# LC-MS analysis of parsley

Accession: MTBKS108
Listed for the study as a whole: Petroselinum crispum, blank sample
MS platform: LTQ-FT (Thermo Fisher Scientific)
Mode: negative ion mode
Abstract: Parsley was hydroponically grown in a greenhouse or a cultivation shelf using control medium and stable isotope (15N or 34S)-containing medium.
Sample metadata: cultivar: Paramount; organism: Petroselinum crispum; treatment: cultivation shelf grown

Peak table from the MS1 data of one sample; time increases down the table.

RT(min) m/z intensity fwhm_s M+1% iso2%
45.57 699.1656 2.0e4 25 - -
45.57 517.2240 1.9e4 33 - -
45.57 502.5009 1.8e4 33 - -
45.57 501.0162 1.8e4 33 - -
45.57 759.1363 1.8e4 16 - -
45.57 1127.7222 1.7e4 27 - -
45.61 1316.0098 6.8e4 20 22 -
45.61 480.4939 3.8e4 31 - -
45.61 610.5707 3.4e4 29 - -
45.61 845.1886 3.1e4 27 88 -
45.61 1409.3011 2.8e4 16 180 -
45.61 518.4665 2.7e4 29 - -
45.61 345.4713 2.1e4 25 - -
45.61 750.9945 2.0e4 33 - -
45.61 519.9653 1.8e4 31 - -
45.61 845.1770 1.7e4 26 - -
45.61 565.6115 1.6e4 36 - -
45.61 481.2437 1.4e4 27 - -
45.66 614.1671 4.2e4 31 - -
45.66 520.7181 4.0e4 31 - -
45.66 1315.3408 3.6e4 16 - -
45.66 552.7478 3.5e4 13 - -
45.66 1127.2191 3.0e4 25 - -
45.66 1381.8272 2.9e4 40 - -
45.66 563.1241 2.7e4 33 - -
45.66 789.6363 2.7e4 38 - -
45.66 519.7150 2.5e4 31 - -
45.66 1177.3026 2.1e4 23 - -
45.66 613.6956 2.1e4 33 - -
45.66 325.1473 1.9e4 14 - -
45.66 394.8227 1.8e4 31 - -
45.66 480.8151 1.7e4 23 - -
45.66 745.5467 1.5e4 18 - -
45.69 690.9324 4.1e4 26 - -
45.69 1192.3147 4.0e4 14 85 -
45.69 1341.8599 3.0e4 8 - -
45.69 1105.4726 2.6e4 36 - -
45.69 480.7079 2.3e4 29 - -
45.69 847.7223 2.2e4 25 - -
45.69 1158.7795 1.9e4 12 - -
45.69 1154.2518 1.9e4 15 - -
45.69 480.1730 1.8e4 15 - -
45.69 1185.2904 1.8e4 11 - -
45.69 448.2618 1.7e4 35 - -
45.69 559.8890 1.7e4 31 - -
45.69 502.4958 1.6e4 14 - -
45.69 614.0456 1.4e4 31 - -
45.69 963.5449 1.3e4 17 - -
45.69 609.1021 1.2e4 33 - -
45.73 979.3109 6.4e4 20 49 -
45.73 614.1581 3.7e4 24 - -
45.73 891.2932 1.8e4 15 - -
45.73 871.6702 1.2e4 10 86 -
45.77 1059.2834 5.7e4 12 101 -
45.77 609.1584 4.0e4 43 25 -
45.77 1135.3249 3.9e4 12 94 -
45.77 854.2521 2.4e4 8 - -
45.77 1342.3625 2.3e4 15 - -
45.77 679.1514 1.9e4 12 - -
45.77 552.7633 1.9e4 8 - -
45.77 121.8313 1.5e4 23 - -
45.80 1143.3597 5.2e4 15 42 -
45.80 427.1248 3.6e4 17 - -
45.80 1053.3484 3.1e4 20 50 -
45.80 609.1630 2.7e4 41 38 -
45.80 983.3435 2.4e4 15 33 -
45.80 610.1299 1.5e4 38 - -
45.80 609.1186 1.4e4 17 - -
45.83 855.2575 4.7e4 13 37 -
45.83 1007.3417 3.9e4 10 59 -
45.86 489.1981 2.9e4 22 - -
45.86 1175.3487 2.6e4 9 67 -
45.86 677.1340 1.5e4 15 - -
45.86 529.0991 1.4e4 10 - -
45.86 781.2204 1.4e4 11 - -
45.86 693.1074 1.3e4 18 - -
45.86 708.2517 1.3e4 9 - -
45.90 781.1837 2.3e4 16 35 -
45.90 885.2672 1.9e4 16 - -
45.95 607.2973 5.1e4 14 36 -
45.95 565.1927 2.2e4 16 - -
45.95 829.2571 1.7e4 27 - -
45.95 709.0713 1.7e4 20 - -
45.95 633.1672 1.6e4 22 - -
45.95 791.2774 1.5e4 14 - -
45.95 655.2455 1.5e4 18 - -
45.95 801.2622 1.4e4 16 - -
45.95 677.0124 1.3e4 21 - -
45.99 457.1353 3.0e4 18 21 -
46.02 459.1509 4.8e4 18 - -
46.02 463.2552 1.6e4 14 - -
46.06 860.2208 3.2e4 15 66 -
46.06 1142.2979 1.6e4 13 89 -
46.06 717.2399 1.4e4 15 - -
46.06 549.2554 1.3e4 11 - -
46.09 1051.2966 6.9e4 13 56 16
46.09 691.2620 2.3e4 18 33 -
46.09 1069.3589 2.0e4 13 52 39
46.09 549.2192 1.4e4 20 - -
46.09 1157.8035 1.3e4 13 - -
46.13 577.1781 2.4e4 13 - -
46.13 445.2080 1.7e4 15 - -
46.17 722.1933 6.4e4 15 36 12
46.17 727.1723 3.9e4 18 38 -
46.17 1297.4433 2.6e4 9 59 -
46.17 1316.3549 1.5e4 11 73 -
46.17 1250.3095 1.5e4 13 63 -
46.17 469.1351 1.3e4 27 - -
46.20 601.1774 5.4e4 18 - -
46.20 883.2420 3.6e4 16 40 12
46.20 629.1281 2.6e4 20 32 38
46.20 639.1362 1.9e4 18 51 -
46.20 565.1563 1.5e4 15 - -
46.20 1223.2891 1.5e4 13 - -
46.20 1281.3896 1.5e4 13 - -
46.24 547.2403 2.0e4 16 - -
46.24 601.2294 1.7e4 13 33 -
46.24 571.1672 1.3e4 22 - -
46.28 507.2085 3.5e4 24 30 -
46.28 619.1667 2.8e4 20 30 -
46.28 695.2190 2.5e4 16 36 -
46.28 509.2240 2.0e4 16 24 -
46.28 1083.3581 1.7e4 13 30 -
46.32 727.2239 4.0e4 18 39 -
46.32 853.2318 2.0e4 20 39 -
46.32 497.2242 1.8e4 16 - -
46.32 1077.3668 1.6e4 16 56 -
46.32 1053.3480 1.5e4 13 57 -
46.35 605.1882 1.6e4 20 - -
46.35 875.2624 1.2e4 13 40 -
46.39 387.0722 2.8e4 38 - -
46.39 485.1666 1.4e4 16 - -
46.43 665.1359 4.4e4 14 31 -
46.43 811.1941 4.3e4 16 37 -
46.43 961.2634 1.5e4 16 - -
46.46 657.2189 4.0e4 18 32 -
46.46 505.2294 2.1e4 14 - -
46.46 869.3070 1.4e4 56 - -
46.46 549.2556 1.2e4 11 - -
46.50 963.3159 3.1e4 13 39 -
46.50 977.3226 2.7e4 13 55 -
46.50 723.2073 1.8e4 15 50 -
46.50 721.1982 1.5e4 15 - -
46.50 884.2451 1.3e4 13 - -
46.54 1251.3822 5.3e4 17 67 30
46.54 325.0388 3.6e4 29 16 -
46.54 1013.2769 1.3e4 11 - -
46.58 750.2254 5.5e4 17 28 -
46.58 733.2349 5.0e4 13 34 8
46.58 919.1983 4.0e4 17 49 -
46.58 639.1432 3.8e4 17 - -
46.58 1203.3075 3.7e4 21 77 -
46.58 1316.3563 3.0e4 13 53 26
46.58 629.1282 3.0e4 19 - -
46.58 1295.3701 2.2e4 17 59 -
46.58 688.2159 2.0e4 15 - -
46.58 557.2244 1.9e4 21 31 -
46.58 1281.3366 1.8e4 13 - -
46.61 816.2722 5.5e4 17 49 -
46.61 727.1724 4.7e4 17 45 -
46.61 821.2512 2.8e4 17 38 -
46.61 983.2496 2.5e4 17 38 -
46.61 687.2051 1.9e4 19 43 -
46.61 687.2505 1.9e4 15 - -
46.61 1250.3105 1.8e4 8 - -
46.61 973.2278 1.4e4 18 - -
46.64 1167.4541 3.8e4 12 62 27
46.64 639.1366 2.3e4 19 - -
46.64 690.9346 2.2e4 8 - -
46.64 614.1669 1.9e4 22 - -
46.64 1075.3119 1.8e4 15 46 -
46.64 552.7531 1.6e4 21 - -
46.68 981.2330 3.5e4 19 44 -
46.68 614.1587 2.0e4 26 - -
46.68 1085.3747 1.7e4 12 49 -
46.68 1009.3211 1.3e4 15 - -
46.72 589.1199 2.6e4 27 - -
46.72 552.7404 1.4e4 12 - -
46.72 595.2971 1.2e4 16 - -
46.75 595.1667 4.2e4 7 26 -
46.75 614.1492 1.6e4 11 - -
46.75 690.9181 1.4e4 8 - -
46.75 589.1775 1.4e4 14 - -
46.75 661.1615 1.2e4 18 - -
46.78 491.2134 6.4e4 16 28 -
46.78 389.0880 1.8e4 17 - -
46.81 563.1984 5.7e4 14 25 -
46.81 379.0671 1.3e4 17 - -
46.84 1167.3223 1.5e4 10 - -
46.87 489.1978 4.3e4 18 30 -
46.87 883.3036 4.2e4 20 45 14
46.87 577.2870 3.3e4 34 36 -
46.87 511.0553 2.7e4 16 24 -
46.87 593.2815 1.5e4 21 41 -
46.90 719.2191 3.2e4 16 39 -
46.90 449.1666 1.6e4 21 - -
46.90 621.2192 1.2e4 15 - -
46.94 1337.3810 3.4e4 13 58 30
46.94 673.2138 2.7e4 38 38 -
46.94 1029.2178 1.3e4 13 - -
46.94 1139.3484 1.2e4 11 - -
46.98 649.1100 2.4e4 18 - -
46.98 735.2144 1.7e4 14 40 -
46.98 1105.3062 1.4e4 18 61 -
46.98 605.1325 1.3e4 16 - -
46.98 1246.3082 1.3e4 14 - -
47.02 1083.3220 2.7e4 11 - -
47.02 749.0662 2.3e4 18 38 -
47.02 931.2160 2.3e4 14 82 -
47.02 1099.3167 2.2e4 14 37 -
47.02 129.8305 2.2e4 18 - -
47.02 1256.7954 1.9e4 12 - -
47.02 1067.3268 1.9e4 14 54 -
47.02 1300.2391 1.9e4 14 - -
47.02 181.0719 1.4e4 93 - -
47.02 1381.8175 1.4e4 12 - -
47.06 545.1305 5.4e4 18 26 -
47.06 1213.2922 5.2e4 24 63 17
47.06 573.1830 3.5e4 22 25 -
47.06 1297.3348 2.5e4 14 67 -
47.06 605.1383 2.3e4 16 47 -
47.06 614.1628 1.9e4 20 - -
47.06 649.1649 1.7e4 16 - -
47.09 1099.2230 2.8e4 16 68 -
47.09 999.3002 2.4e4 11 - -
47.09 603.1934 2.1e4 20 - -
47.13 571.2190 2.1e4 20 36 -
47.17 1065.3114 4.8e4 19 55 -
47.17 877.2775 4.5e4 27 52 -
47.17 981.3052 3.4e4 13 52 -
47.17 831.2721 3.3e4 29 - -
47.17 507.0818 2.1e4 28 - -
47.17 457.1351 1.6e4 15 - -
47.21 459.1508 5.1e4 15 21 -
47.21 413.1453 4.6e4 15 17 -
47.21 801.2618 4.5e4 15 37 -
47.21 873.3033 2.9e4 15 39 -
47.21 669.2034 2.5e4 13 44 -
47.21 759.2512 2.1e4 15 - -
47.21 715.2087 1.7e4 15 44 -
47.21 1021.2849 1.3e4 11 - -
47.25 415.1610 6.0e4 14 21 -
47.25 505.2293 3.6e4 15 29 -
47.25 529.1387 2.0e4 15 - -
47.25 979.3107 1.9e4 15 50 -
47.25 745.2198 1.6e4 13 - -
47.28 831.3296 3.5e4 10 35 -
47.28 545.1880 3.5e4 14 26 -
47.28 371.1711 3.3e4 17 21 -
47.28 1103.3994 3.0e4 12 52 25
47.28 710.3077 2.8e4 13 36 -
47.28 659.2549 2.1e4 18 39 -
47.28 889.2418 1.9e4 12 41 -
47.28 617.0487 1.6e4 23 - -
47.28 499.1823 1.5e4 12 - -
47.28 733.2346 1.4e4 27 45 -
47.32 816.2720 1.3e4 18 - -
47.35 847.2674 5.8e4 14 41 27
47.35 1143.3962 2.8e4 12 68 36
47.35 833.3465 1.3e4 14 - -
47.38 477.1040 3.4e4 14 21 -
47.38 491.2135 3.4e4 18 19 -
47.38 565.1201 2.0e4 12 - -
47.38 832.2755 1.9e4 27 - -
47.38 1083.2541 1.4e4 20 71 -
47.41 1159.3330 6.0e4 12 61 20
47.41 1119.3372 3.9e4 14 47 20
47.41 560.1410 3.5e4 14 25 -
47.41 856.2681 3.4e4 16 49 -
47.41 494.0941 3.1e4 14 26 -
47.41 756.1729 1.5e4 10 59 -
47.41 763.2009 1.3e4 10 - -
47.44 565.1717 5.8e4 16 34 -
47.44 1041.3266 5.2e4 14 55 17
47.44 923.2988 2.7e4 30 55 -
47.44 869.3069 1.6e4 28 51 -
47.44 625.2136 1.3e4 18 - -
47.44 181.0712 1.2e4 35 - -
47.48 540.1195 1.9e4 18 - -
47.51 909.3202 4.3e4 15 55 22
47.51 629.1726 3.6e4 15 35 -
47.51 627.1551 2.9e4 20 30 -
47.51 575.2716 2.9e4 18 - -
47.51 614.1649 1.8e4 16 - -
47.51 1195.4487 1.8e4 10 51 -
47.51 690.9333 1.5e4 16 - -
47.51 899.3206 1.4e4 12 63 -
47.55 679.1516 7.1e4 14 34 -
47.55 1082.2517 5.1e4 25 - -
47.55 603.1937 1.4e4 11 - -
47.55 1377.3772 1.3e4 23 99 53
47.55 635.1620 1.3e4 16 - -
47.58 865.1949 3.6e4 12 92 -
47.58 743.2559 2.6e4 14 - -
47.58 1017.2548 2.0e4 12 84 -
47.58 573.1832 1.9e4 14 - -
47.58 1013.7597 1.7e4 10 - -
47.58 1077.3673 1.7e4 16 - -
47.58 733.1985 1.5e4 13 - -
47.62 605.1356 5.0e4 21 41 -
47.62 690.9177 2.6e4 26 - -
47.62 631.1130 2.4e4 19 33 -
47.62 419.1924 2.3e4 35 - -
47.62 1081.3579 2.1e4 14 - -
47.62 1190.2711 2.0e4 10 101 -
47.62 779.2300 1.7e4 21 - -
47.62 1337.3815 1.7e4 14 83 -
47.62 1113.3692 1.3e4 17 - -
47.62 1107.2850 1.2e4 19 - -
47.67 931.2168 3.8e4 19 79 -
47.67 614.1515 3.6e4 21 - -
47.67 1023.3356 3.2e4 15 - -
47.67 1033.2987 2.6e4 12 110 -
47.67 519.2091 2.6e4 15 - -
47.67 1329.3008 2.2e4 19 - -
47.67 749.0658 2.0e4 17 - -
47.67 1359.3765 1.9e4 10 - -
47.67 883.2523 1.9e4 12 - -
47.67 1293.2503 1.8e4 15 - -
47.67 373.1868 1.5e4 17 - -
47.71 1358.8753 2.6e4 10 - -
47.71 1345.8179 1.7e4 15 - -
47.71 822.2310 1.4e4 16 - -
47.75 1104.3066 4.2e4 12 98 -
47.75 1213.2928 3.8e4 21 36 -
47.75 971.1960 3.3e4 12 125 -
47.75 789.6235 2.5e4 15 - -
47.75 1296.7715 2.2e4 15 - -
47.75 599.2140 2.0e4 17 - -
47.75 685.2142 1.4e4 17 - -
47.75 651.1297 1.3e4 53 - -
47.79 974.1782 4.2e4 12 - -
47.79 1071.2318 3.5e4 14 - -
47.79 421.0812 2.9e4 21 - -
47.79 577.2866 2.8e4 12 - -
47.79 1020.2439 2.5e4 18 81 -
47.79 1255.3039 2.4e4 16 - -
47.79 615.2286 2.2e4 16 - -
47.79 1326.2469 2.1e4 16 - -
47.79 1208.8284 2.0e4 12 - -
47.79 1429.3783 1.9e4 15 89 -
47.79 649.0966 1.8e4 46 - -
47.79 1121.3000 1.6e4 14 - -
47.79 1326.7594 1.4e4 12 - -
47.83 1125.8886 4.6e4 46 - -
47.83 649.1173 4.3e4 15 - -
47.83 614.1387 4.2e4 18 - -
47.83 841.1329 3.6e4 46 - -
47.83 649.1757 2.1e4 43 - -
47.83 565.6130 1.9e4 27 - -
47.83 480.8147 1.9e4 23 - -
47.83 483.1837 1.5e4 19 - -
47.83 649.0852 1.4e4 41 - -
47.83 975.6859 1.4e4 15 - -
47.83 652.2779 1.2e4 25 - -
47.87 674.4885 4.3e4 39 - -
47.87 520.4676 4.3e4 44 60 -
47.87 517.3472 4.1e4 41 - -
47.87 481.1364 4.0e4 38 - -
47.87 129.8305 3.9e4 20 - -
47.87 1354.0212 3.5e4 46 - -
47.87 1348.9415 3.2e4 46 - -
47.87 847.0781 3.0e4 48 - -
47.87 1118.8803 2.5e4 41 - -
47.87 611.6084 2.5e4 39 - -
47.87 448.5408 2.4e4 38 - -
47.87 1300.6266 2.4e4 17 - -
47.87 613.6960 2.1e4 38 - -
47.87 511.1454 1.7e4 11 - -
47.87 649.0747 1.7e4 38 - -
47.87 519.3403 1.7e4 32 - -
47.87 648.9466 1.6e4 20 - -
47.87 649.0577 1.2e4 36 - -
47.90 976.7234 6.4e4 38 - -
47.90 560.3242 5.8e4 41 - -
47.90 974.1773 5.8e4 15 37 -
47.90 677.0286 5.6e4 41 - -
47.90 615.7983 4.4e4 41 - -
47.90 483.7256 3.0e4 41 - -
47.90 519.5901 2.9e4 41 - -
47.90 517.4714 2.3e4 44 - -
47.90 345.4652 2.3e4 46 - -
47.90 840.1509 2.1e4 46 - -
47.90 616.8544 1.7e4 32 - -
47.90 849.1389 1.2e4 21 - -
47.94 563.8391 6.6e4 44 - -
47.94 1048.2409 5.5e4 22 49 -
47.94 690.9281 5.3e4 41 - -
47.94 480.4933 5.0e4 38 - -
47.94 483.0756 4.8e4 41 - -
47.94 649.1096 4.3e4 36 - -
47.94 831.2197 3.8e4 15 - -
47.94 518.4663 3.0e4 39 98 -
47.94 481.7809 2.9e4 41 - -
47.94 1300.7394 2.6e4 24 221 -
47.94 516.8517 2.4e4 39 - -
47.94 502.4995 2.4e4 24 - -
47.94 516.7277 2.4e4 41 - -
47.94 518.7155 2.4e4 41 - -
47.94 480.1725 2.3e4 38 - -
